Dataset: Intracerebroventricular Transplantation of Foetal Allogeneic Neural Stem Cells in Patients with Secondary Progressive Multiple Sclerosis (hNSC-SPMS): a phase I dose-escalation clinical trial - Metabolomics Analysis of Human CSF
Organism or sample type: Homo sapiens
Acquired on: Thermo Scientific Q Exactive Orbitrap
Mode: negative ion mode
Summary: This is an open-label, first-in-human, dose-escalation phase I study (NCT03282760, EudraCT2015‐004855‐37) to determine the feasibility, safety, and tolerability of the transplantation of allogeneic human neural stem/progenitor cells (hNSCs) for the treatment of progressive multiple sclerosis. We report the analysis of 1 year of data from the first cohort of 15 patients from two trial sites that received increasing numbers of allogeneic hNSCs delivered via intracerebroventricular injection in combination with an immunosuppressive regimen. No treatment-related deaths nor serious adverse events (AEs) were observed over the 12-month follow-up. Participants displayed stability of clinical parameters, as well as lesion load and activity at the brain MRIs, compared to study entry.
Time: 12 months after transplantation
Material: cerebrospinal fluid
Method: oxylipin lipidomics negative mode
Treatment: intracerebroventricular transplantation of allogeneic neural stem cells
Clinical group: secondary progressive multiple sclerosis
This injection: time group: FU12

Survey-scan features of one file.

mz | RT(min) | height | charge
293.0128 | 3.28 | 5.3e4 | -
317.6242 | 3.28 | 4.5e4 | -
399.0100 | 3.28 | 4.4e4 | -
368.9772 | 3.28 | 4.1e4 | -
223.3745 | 3.28 | 3.9e4 | -
296.5110 | 3.28 | 3.7e4 | -
359.0023 | 3.28 | 2.8e4 | -
559.9960 | 3.28 | 2.1e4 | -
213.0375 | 3.28 | 2.1e4 | -
397.9801 | 3.28 | 2.1e4 | -
300.0426 | 3.29 | 2.9e5 | 1
316.0571 | 3.29 | 2.0e5 | -
301.0055 | 3.29 | 1.2e5 | -
419.9602 | 3.29 | 1.1e5 | -
301.0403 | 3.29 | 1.1e5 | -
413.9747 | 3.29 | 1.1e5 | -
434.9910 | 3.29 | 1.0e5 | 1
208.9753 | 3.29 | 1.0e5 | -
686.0127 | 3.29 | 1.0e5 | 1
321.0302 | 3.29 | 9.9e4 | -
154.9462 | 3.29 | 9.7e4 | -
371.9751 | 3.29 | 9.3e4 | -
420.9584 | 3.29 | 7.9e4 | -
370.9773 | 3.29 | 7.7e4 | -
292.0152 | 3.29 | 7.6e4 | -
246.9941 | 3.29 | 5.7e4 | -
372.9732 | 3.29 | 5.5e4 | -
359.0214 | 3.29 | 5.4e4 | -
507.0304 | 3.29 | 5.1e4 | -
215.0043 | 3.29 | 4.2e4 | -
282.9950 | 3.29 | 4.1e4 | -
405.0892 | 3.29 | 4.0e4 | -
228.9657 | 3.29 | 3.5e4 | -
222.6798 | 3.29 | 3.4e4 | -
280.9881 | 3.29 | 3.1e4 | -
383.0324 | 3.29 | 2.9e4 | -
405.0274 | 3.29 | 2.8e4 | -
302.0052 | 3.29 | 2.7e4 | -
306.9900 | 3.29 | 2.5e4 | -
335.0416 | 3.29 | 2.4e4 | -
283.0858 | 3.29 | 2.3e4 | -
343.0523 | 3.29 | 2.3e4 | -
241.2170 | 3.29 | 2.2e4 | -
429.0485 | 3.29 | 2.0e4 | -
385.0238 | 3.29 | 3.1e5 | 1
320.0326 | 3.29 | 2.7e5 | -
287.0445 | 3.29 | 2.1e5 | -
357.0148 | 3.29 | 1.6e5 | 1
375.0245 | 3.29 | 1.5e5 | 1
272.9924 | 3.29 | 1.2e5 | -
227.1649 | 3.29 | 1.1e5 | 1
454.9812 | 3.29 | 1.1e5 | 1
227.9858 | 3.29 | 1.1e5 | -
527.0206 | 3.29 | 1.0e5 | 1
418.9621 | 3.29 | 1.0e5 | -
421.0843 | 3.29 | 8.5e4 | 1
371.0661 | 3.29 | 7.5e4 | -
400.9892 | 3.29 | 7.1e4 | -
228.9833 | 3.29 | 7.0e4 | -
461.9596 | 3.29 | 6.6e4 | 1
245.9964 | 3.29 | 6.5e4 | -
364.9312 | 3.29 | 5.9e4 | -
436.9703 | 3.29 | 5.5e4 | -
397.0031 | 3.29 | 5.3e4 | -
387.0974 | 3.29 | 5.1e4 | 1
453.0123 | 3.29 | 5.0e4 | -
385.0115 | 3.29 | 5.0e4 | -
416.9618 | 3.29 | 4.7e4 | -
407.0064 | 3.29 | 4.6e4 | -
431.0306 | 3.29 | 4.3e4 | -
561.9752 | 3.29 | 4.3e4 | -
487.9478 | 3.29 | 4.0e4 | -
446.9944 | 3.29 | 4.0e4 | -
139.0059 | 3.29 | 3.8e4 | -
393.0532 | 3.29 | 3.4e4 | -
468.9761 | 3.29 | 3.4e4 | -
377.0042 | 3.29 | 3.2e4 | -
486.9499 | 3.29 | 3.2e4 | -
409.9319 | 3.29 | 3.2e4 | -
316.4456 | 3.29 | 3.1e4 | -
210.9548 | 3.29 | 3.1e4 | -
438.9648 | 3.29 | 3.0e4 | -
408.9330 | 3.29 | 2.8e4 | -
359.0844 | 3.29 | 2.8e4 | -
415.0142 | 3.29 | 2.6e4 | -
435.0995 | 3.29 | 2.4e4 | -
160.9734 | 3.29 | 2.2e4 | -
488.9463 | 3.29 | 2.2e4 | -
172.9570 | 3.29 | 2.2e4 | -
269.1761 | 3.30 | 2.2e4 | -
521.0827 | 3.30 | 3.9e4 | -
283.1917 | 3.30 | 2.8e4 | -
118.9256 | 3.31 | 5.3e4 | -
209.0666 | 3.32 | 5.1e4 | -
191.1071 | 3.32 | 3.1e4 | -
261.0984 | 3.32 | 3.0e4 | -
177.0913 | 3.33 | 3.7e4 | -
288.9365 | 3.33 | 2.0e4 | -
285.2071 | 3.34 | 3.2e4 | -
127.0386 | 3.34 | 2.4e4 | -
178.9482 | 3.34 | 2.2e4 | -
243.1600 | 3.35 | 7.5e4 | 1
136.8934 | 3.35 | 2.7e4 | -
114.9350 | 3.35 | 2.3e4 | -
204.9399 | 3.36 | 2.6e4 | -
325.2022 | 3.36 | 2.0e4 | -
324.2178 | 3.37 | 5.7e4 | -
329.2334 | 3.38 | 2.0e5 | 1
573.1092 | 3.38 | 4.5e4 | -
582.1412 | 3.39 | 1.3e5 | 1
307.0467 | 3.40 | 1.4e5 | -
608.0360 | 3.40 | 1.2e5 | -
382.9489 | 3.40 | 1.1e5 | -
384.9499 | 3.40 | 1.9e5 | -
351.0345 | 3.40 | 1.8e5 | -
357.0138 | 3.40 | 1.6e5 | -
373.9529 | 3.40 | 1.5e5 | -
203.0595 | 3.40 | 1.4e5 | -
530.0419 | 3.40 | 1.3e5 | -
159.9746 | 3.40 | 1.1e5 | -
150.0077 | 3.41 | 2.8e5 | -
221.0481 | 3.41 | 2.5e5 | -
411.2385 | 3.41 | 2.3e5 | -
375.0240 | 3.41 | 1.6e5 | -
192.9804 | 3.41 | 1.4e5 | -
365.0343 | 3.41 | 1.4e5 | -
166.0430 | 3.41 | 1.4e5 | -
158.9775 | 3.41 | 1.4e5 | -
146.9223 | 3.41 | 1.3e5 | -
463.2339 | 3.41 | 2.9e5 | -
224.6720 | 3.41 | 2.3e5 | -
157.0858 | 3.41 | 1.4e5 | -
381.9662 | 3.42 | 2.0e5 | -
150.9874 | 3.42 | 1.3e5 | -
655.1596 | 3.42 | 3.0e5 | -
218.9820 | 3.42 | 2.4e5 | -
484.9995 | 3.42 | 1.7e5 | -
106.0396 | 3.42 | 1.1e5 | -
173.1174 | 3.43 | 8.1e4 | -
108.0440 | 3.43 | 5.2e4 | -
581.1406 | 3.43 | 2.4e5 | -
729.1784 | 3.43 | 1.2e5 | -
382.0024 | 3.43 | 8.5e4 | -
779.3652 | 3.43 | 8.3e4 | -
137.0708 | 3.43 | 8.1e4 | -
381.9502 | 3.43 | 7.6e4 | -
464.1132 | 3.44 | 2.0e5 | -
593.1224 | 3.44 | 1.1e5 | -
308.0345 | 3.44 | 9.0e4 | -
353.0126 | 3.44 | 7.9e4 | -
143.0702 | 3.44 | 7.8e4 | -
327.0339 | 3.44 | 6.8e4 | -
164.0819 | 3.44 | 5.4e4 | -
159.0651 | 3.44 | 4.7e4 | -
132.0555 | 3.44 | 4.0e4 | -
140.0705 | 3.44 | 1.0e5 | -
150.0662 | 3.44 | 1.0e5 | -
409.9699 | 3.44 | 8.8e4 | -
149.0708 | 3.44 | 6.7e4 | -
134.8933 | 3.44 | 6.6e4 | -
378.9509 | 3.44 | 5.2e4 | -
512.2683 | 3.44 | 4.6e4 | -
223.3791 | 3.45 | 1.6e5 | -
185.1175 | 3.45 | 9.4e4 | -
121.0282 | 3.45 | 9.3e4 | -
730.1788 | 3.45 | 6.1e4 | -
153.1020 | 3.45 | 5.9e4 | -
384.9827 | 3.46 | 7.1e4 | -
375.9499 | 3.46 | 5.5e4 | -
159.1015 | 3.46 | 5.1e4 | -
147.0551 | 3.46 | 4.5e4 | -
171.0190 | 3.46 | 4.1e4 | -
216.8533 | 3.46 | 4.0e4 | -
657.1579 | 3.46 | 1.2e5 | -
101.9323 | 3.46 | 6.5e4 | -
102.9554 | 3.46 | 5.1e4 | -
134.0459 | 3.46 | 3.1e4 | -
567.0884 | 3.46 | 2.8e4 | -
160.9976 | 3.46 | 2.3e4 | -
183.1019 | 3.46 | 2.3e4 | -
243.1601 | 3.47 | 2.2e5 | -
302.9849 | 3.47 | 5.6e4 | -
265.1424 | 3.47 | 3.4e4 | -
656.1603 | 3.47 | 1.6e5 | -
173.0810 | 3.47 | 7.0e4 | -
123.9007 | 3.47 | 3.7e4 | -
197.0927 | 3.47 | 3.1e4 | -
135.0551 | 3.47 | 2.7e4 | -
144.9222 | 3.47 | 2.5e4 | -
230.9133 | 3.47 | 2.5e4 | -
346.0540 | 3.48 | 8.4e4 | -
744.1407 | 3.48 | 3.2e4 | -
310.9308 | 3.48 | 2.9e4 | -
315.0831 | 3.48 | 2.3e4 | -
494.1095 | 3.48 | 7.5e4 | 1
154.0497 | 3.48 | 3.2e4 | -
152.0705 | 3.48 | 2.7e4 | -
190.9276 | 3.48 | 2.5e4 | -
111.0074 | 3.48 | 2.4e4 | -
144.0443 | 3.48 | 2.0e4 | -
180.9724 | 3.49 | 7.8e4 | -
127.0864 | 3.49 | 5.2e4 | -
500.0901 | 3.49 | 3.6e4 | -
194.0483 | 3.49 | 3.2e4 | -
103.9188 | 3.49 | 2.7e4 | -
145.9296 | 3.49 | 2.6e4 | -
197.1173 | 3.49 | 2.5e4 | -
118.9314 | 3.49 | 2.3e4 | -
179.0816 | 3.49 | 2.0e4 | -
498.0930 | 3.49 | 7.0e4 | -
465.1098 | 3.49 | 6.6e4 | -
125.0707 | 3.49 | 4.8e4 | -
207.1129 | 3.49 | 3.3e4 | -
187.9409 | 3.49 | 2.7e4 | -
236.9118 | 3.49 | 2.4e4 | -
146.0812 | 3.49 | 2.4e4 | -
194.9234 | 3.49 | 2.4e4 | -
114.0740 | 3.49 | 2.0e4 | -
169.0859 | 3.50 | 2.7e4 | -
130.0497 | 3.50 | 2.1e4 | -
156.0655 | 3.50 | 2.0e4 | -
247.1698 | 3.50 | 1.1e5 | -
149.9357 | 3.50 | 7.0e4 | -
283.1917 | 3.50 | 4.5e4 | -
124.0503 | 3.50 | 4.1e4 | -
285.1261 | 3.50 | 4.0e4 | -
647.1286 | 3.50 | 2.6e4 | -
260.9158 | 3.50 | 2.5e4 | -
291.1242 | 3.50 | 2.0e4 | -
162.8925 | 3.51 | 1.2e5 | -
187.1331 | 3.51 | 1.0e5 | 1
159.8928 | 3.51 | 7.0e4 | -
375.0415 | 3.51 | 4.9e4 | -
134.0347 | 3.51 | 3.8e4 | -
145.0607 | 3.51 | 2.7e4 | -
139.0501 | 3.51 | 2.5e4 | -
270.2073 | 3.52 | 1.8e5 | -
127.0136 | 3.52 | 2.9e4 | -
231.9314 | 3.52 | 2.7e4 | -
206.9721 | 3.52 | 2.2e4 | -
137.0344 | 3.52 | 2.2e4 | -
201.0761 | 3.52 | 2.2e4 | -
116.0240 | 3.52 | 2.0e4 | -
497.0927 | 3.52 | 1.6e5 | -
239.4480 | 3.52 | 6.8e4 | -
267.0723 | 3.52 | 2.6e4 | -
239.1639 | 3.52 | 2.1e4 | -
234.9113 | 3.52 | 2.0e4 | -
571.1111 | 3.53 | 5.8e4 | -
178.9769 | 3.53 | 5.4e4 | -
227.1283 | 3.53 | 4.2e4 | -
445.2962 | 3.53 | 3.0e4 | -
255.1217 | 3.53 | 2.6e4 | -
168.0656 | 3.53 | 2.2e4 | -
198.9409 | 3.53 | 2.0e4 | -
193.9258 | 3.53 | 6.0e4 | -
192.9279 | 3.53 | 5.7e4 | -
145.0494 | 3.53 | 5.4e4 | -
199.9403 | 3.53 | 3.5e4 | -
745.1388 | 3.53 | 2.8e4 | -
209.1176 | 3.53 | 2.1e4 | -
224.1653 | 3.54 | 8.5e4 | -
645.1305 | 3.54 | 3.4e4 | -
152.9774 | 3.54 | 3.4e4 | -
139.9068 | 3.54 | 2.0e4 | -
235.9437 | 3.54 | 3.2e4 | -
147.9565 | 3.54 | 2.0e4 | -
255.1602 | 3.55 | 4.1e4 | -
111.0550 | 3.55 | 2.3e4 | -
213.0760 | 3.55 | 2.2e4 | -
375.0243 | 3.56 | 1.0e5 | -
329.1966 | 3.56 | 2.1e4 | -
185.0422 | 3.56 | 2.4e4 | -
377.0214 | 3.56 | 2.3e4 | -
126.0548 | 3.57 | 6.3e4 | -
501.0874 | 3.57 | 2.0e4 | -
109.0393 | 3.57 | 1.4e5 | -
303.9885 | 3.57 | 7.2e4 | -
431.2647 | 3.57 | 3.7e4 | -
459.2025 | 3.58 | 1.9e5 | 1
161.0446 | 3.58 | 4.4e4 | -
191.1071 | 3.58 | 4.2e4 | -
157.0496 | 3.58 | 3.0e4 | -
208.9757 | 3.58 | 2.9e4 | -
292.9949 | 3.59 | 4.9e4 | -
309.1706 | 3.59 | 3.7e4 | -
325.1442 | 3.59 | 3.1e4 | -
195.1133 | 3.59 | 2.6e4 | -
351.0343 | 3.59 | 1.6e5 | 1
195.1383 | 3.59 | 1.4e5 | 1
211.1331 | 3.59 | 5.8e4 | -
239.9029 | 3.59 | 2.1e4 | -
515.1213 | 3.60 | 1.4e5 | 1
167.1431 | 3.60 | 2.4e4 | -
229.1801 | 3.60 | 4.3e4 | -
405.0893 | 3.60 | 3.7e4 | -
249.9780 | 3.61 | 1.3e5 | -
315.0579 | 3.61 | 1.2e5 | -
361.0634 | 3.61 | 4.3e4 | -
209.1539 | 3.61 | 3.3e4 | -
316.0572 | 3.61 | 2.4e4 | -
387.2538 | 3.61 | 2.2e4 | -
243.0176 | 3.62 | 3.8e4 | -
235.9257 | 3.62 | 3.3e4 | -
267.1604 | 3.62 | 3.1e4 | -
222.6841 | 3.62 | 1.1e5 | -
601.3229 | 3.62 | 8.6e4 | 1
118.9255 | 3.62 | 5.4e4 | -
289.0690 | 3.62 | 3.7e4 | -
325.2494 | 3.63 | 5.9e4 | -
222.9328 | 3.63 | 2.0e4 | -
659.1565 | 3.63 | 2.0e4 | -
221.0816 | 3.63 | 2.5e5 | 1
289.9367 | 3.63 | 8.9e4 | -
223.1331 | 3.63 | 4.2e4 | -
427.0318 | 3.63 | 3.7e4 | -
533.2392 | 3.63 | 3.4e4 | -
202.9388 | 3.63 | 2.3e4 | -
313.2382 | 3.63 | 2.0e4 | -
445.2959 | 3.64 | 2.4e5 | 1
419.0507 | 3.64 | 5.0e4 | 1
513.2835 | 3.64 | 3.3e4 | -
182.0815 | 3.65 | 2.9e4 | -
150.0117 | 3.65 | 6.4e4 | -
372.2384 | 3.65 | 2.0e4 | -
167.0191 | 3.66 | 1.8e5 | -
187.0968 | 3.66 | 1.2e5 | -
286.0642 | 3.66 | 7.3e4 | -
449.1503 | 3.66 | 6.3e4 | -
287.0618 | 3.66 | 4.8e4 | -
150.9877 | 3.66 | 4.5e4 | -
342.9821 | 3.66 | 2.1e4 | -
225.1127 | 3.66 | 6.0e4 | -
307.1165 | 3.66 | 5.6e4 | -
251.1287 | 3.66 | 4.3e4 | -
239.1284 | 3.67 | 2.4e5 | 1
583.2562 | 3.67 | 4.6e4 | -
249.1531 | 3.67 | 2.9e4 | -
401.2540 | 3.67 | 2.7e4 | -
277.0334 | 3.67 | 2.2e4 | -
184.0972 | 3.68 | 2.3e4 | -
269.1311 | 3.70 | 5.4e4 | -
451.0223 | 3.71 | 4.0e4 | -
448.3068 | 3.71 | 2.4e4 | -
501.2044 | 3.71 | 5.1e4 | -
273.1707 | 3.71 | 4.7e4 | -
295.1337 | 3.71 | 3.6e4 | -
223.1204 | 3.71 | 2.0e4 | -
115.9194 | 3.72 | 2.8e5 | -
125.0343 | 3.72 | 3.1e4 | -
223.1698 | 3.72 | 2.5e4 | -
329.2334 | 3.73 | 1.8e5 | 1
558.1190 | 3.73 | 1.3e5 | 1
309.1707 | 3.73 | 1.1e5 | 1
626.1067 | 3.73 | 3.0e4 | -
318.0365 | 3.73 | 2.8e4 | -
297.1167 | 3.73 | 2.6e4 | -
552.1488 | 3.73 | 2.3e4 | -
214.1527 | 3.73 | 2.0e4 | -
301.0230 | 3.74 | 3.0e5 | -
367.0291 | 3.74 | 2.1e5 | 1
227.1648 | 3.74 | 2.0e5 | 1
255.2328 | 3.74 | 1.9e5 | 1
241.0023 | 3.74 | 1.4e5 | -
503.2286 | 3.74 | 1.3e5 | 1
301.0056 | 3.74 | 1.1e5 | -
259.0129 | 3.74 | 8.6e4 | -
345.2282 | 3.74 | 8.4e4 | -
421.0842 | 3.74 | 8.3e4 | -
315.1368 | 3.74 | 7.2e4 | -
284.9741 | 3.74 | 5.4e4 | -
323.2205 | 3.74 | 5.3e4 | -
302.0223 | 3.74 | 4.5e4 | -
669.4382 | 3.74 | 4.4e4 | 1
145.0858 | 3.74 | 4.3e4 | -
554.1247 | 3.74 | 4.1e4 | -
517.2441 | 3.74 | 3.5e4 | -
562.1260 | 3.74 | 3.2e4 | -
559.0877 | 3.74 | 3.1e4 | -
658.1351 | 3.74 | 2.7e4 | -
283.9943 | 3.74 | 2.5e4 | -
315.0212 | 3.74 | 2.3e4 | -
556.0872 | 3.74 | 2.1e4 | -
435.0995 | 3.74 | 2.0e4 | -
357.0139 | 3.74 | 2.4e5 | 1
315.0579 | 3.74 | 1.6e5 | -
282.9948 | 3.74 | 1.2e5 | -
243.0177 | 3.74 | 5.7e4 | -
573.3645 | 3.74 | 5.0e4 | -
208.9756 | 3.74 | 4.9e4 | -
118.9256 | 3.74 | 4.5e4 | -
405.0894 | 3.74 | 4.4e4 | -
361.0632 | 3.74 | 4.3e4 | -
220.1463 | 3.74 | 4.3e4 | -
241.2168 | 3.74 | 2.8e4 | -
327.1635 | 3.74 | 2.4e4 | -
221.1543 | 3.75 | 2.1e5 | 1
361.1633 | 3.75 | 1.5e5 | 1
351.0344 | 3.75 | 9.9e4 | 1
311.0629 | 3.75 | 3.7e4 | -
